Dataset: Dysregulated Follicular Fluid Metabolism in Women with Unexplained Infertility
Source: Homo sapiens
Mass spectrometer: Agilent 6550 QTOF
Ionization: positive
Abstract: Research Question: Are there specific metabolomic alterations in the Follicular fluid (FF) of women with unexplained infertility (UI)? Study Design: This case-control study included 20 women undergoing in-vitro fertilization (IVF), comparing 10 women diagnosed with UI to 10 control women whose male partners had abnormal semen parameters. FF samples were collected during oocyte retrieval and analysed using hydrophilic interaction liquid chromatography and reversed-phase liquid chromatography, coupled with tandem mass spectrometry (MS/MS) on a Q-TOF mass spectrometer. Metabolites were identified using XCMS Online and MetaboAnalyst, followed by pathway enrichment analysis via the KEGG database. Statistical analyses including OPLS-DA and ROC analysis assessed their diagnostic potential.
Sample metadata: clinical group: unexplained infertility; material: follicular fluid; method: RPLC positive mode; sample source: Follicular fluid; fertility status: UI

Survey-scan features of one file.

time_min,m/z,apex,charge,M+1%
13.26,772.5768,8.9e3,-,-
13.26,772.6059,6.7e3,-,-
13.26,531.3992,3.0e3,-,-
13.26,446.2475,2.4e3,-,-
13.26,641.5809,2.2e3,-,-
13.26,668.3382,2.1e3,-,-
13.26,919.8380,1.8e3,-,-
13.26,534.2850,1.6e3,-,-
13.26,724.5222,1.6e3,-,-
13.32,568.5603,7.3e3,-,-
13.32,818.5943,5.7e3,-,-
13.32,430.3744,3.9e3,-,-
13.32,484.4653,3.1e3,-,-
13.32,310.1968,3.0e3,-,-
13.32,344.2747,1.6e3,-,-
13.32,209.1289,1.5e3,-,-
13.32,949.7911,1.3e3,-,-
13.37,461.2661,1.7e4,1,20
13.37,664.5780,2.5e3,-,-
13.37,666.5960,2.5e3,-,-
13.37,592.4533,2.3e3,-,-
13.37,368.4191,1.8e3,-,-
13.37,915.8067,1.8e3,-,-
13.37,368.2740,1.6e3,-,-
13.37,639.5650,1.5e3,-,-
13.44,640.5775,4.6e3,-,-
13.44,370.2893,2.6e3,-,-
13.44,387.1755,2.3e3,-,-
13.44,752.5505,2.0e3,-,-
13.44,955.8374,1.8e3,-,-
13.44,286.2117,1.6e3,-,-
13.44,614.5620,1.5e3,-,-
13.49,694.6396,6.0e3,1,53
13.49,119.0839,5.7e3,-,-
13.49,696.3692,4.9e3,1,43
13.49,302.3003,3.3e3,-,-
13.49,819.5975,3.2e3,-,-
13.49,647.4497,1.7e3,-,-
13.55,742.6358,2.1e3,-,-
13.55,753.5744,2.0e3,-,-
13.55,642.5886,2.0e3,-,-
13.60,718.6398,1.2e4,1,51
13.60,587.5394,1.7e3,-,-
13.60,443.3282,1.5e3,-,-
13.60,692.6243,1.5e3,-,-
13.60,287.1433,1.5e3,-,-
13.66,426.3509,3.0e3,-,-
13.66,304.2951,2.6e3,-,-
13.66,342.2584,2.1e3,-,-
13.66,336.3199,1.5e3,-,-
13.71,208.1295,6.6e3,-,-
13.71,340.2350,2.1e3,-,-
13.71,314.2267,1.9e3,-,-
13.77,299.1343,5.7e3,-,-
13.77,829.5446,3.7e3,-,-
13.77,726.5494,3.5e3,-,-
13.77,431.3778,2.4e3,-,-
13.77,854.5580,1.5e3,-,-
13.77,716.5392,1.3e3,-,-
13.82,368.0822,1.6e3,-,-
13.87,831.5603,5.3e3,-,-
13.87,920.4641,1.6e3,-,-
13.87,684.6046,1.4e3,-,-
13.93,828.5407,6.9e3,-,-
13.93,790.5638,5.8e3,-,-
13.93,862.5003,4.7e3,-,-
13.93,857.5741,2.4e3,-,-
13.93,210.1317,1.6e3,-,-
13.93,237.1077,1.4e3,-,-
13.99,838.4993,5.7e3,-,-
13.99,474.2786,3.6e3,-,-
13.99,800.6039,3.1e3,-,-
13.99,583.2466,2.6e3,-,-
13.99,165.1244,2.2e3,-,-
13.99,209.1142,2.1e3,-,-
13.99,550.3657,1.5e3,-,-
13.99,598.4801,1.4e3,-,-
14.05,235.1288,5.7e3,-,-
14.05,607.2556,3.6e3,-,-
14.05,209.1180,2.3e3,-,-
14.05,316.2068,2.2e3,-,-
14.05,283.2777,2.1e3,-,-
14.05,763.3886,2.1e3,-,-
14.05,764.5408,1.9e3,-,-
14.05,115.0519,1.6e3,-,-
14.11,805.5447,1.2e4,-,-
14.11,816.5767,3.2e3,-,-
14.11,628.4903,1.9e3,-,-
14.11,859.5897,1.8e3,-,-
14.11,950.4990,1.6e3,-,-
14.17,863.5044,2.6e3,-,-
14.17,112.0454,1.8e3,-,-
14.22,585.2615,6.0e3,-,-
14.22,865.5154,2.5e3,-,-
14.22,265.1860,1.8e3,-,-
14.29,275.2727,3.2e3,-,-
14.29,926.5048,2.7e3,-,-
14.29,754.5301,2.4e3,-,-
14.29,290.2642,2.1e3,-,-
14.29,604.3027,1.8e3,-,-
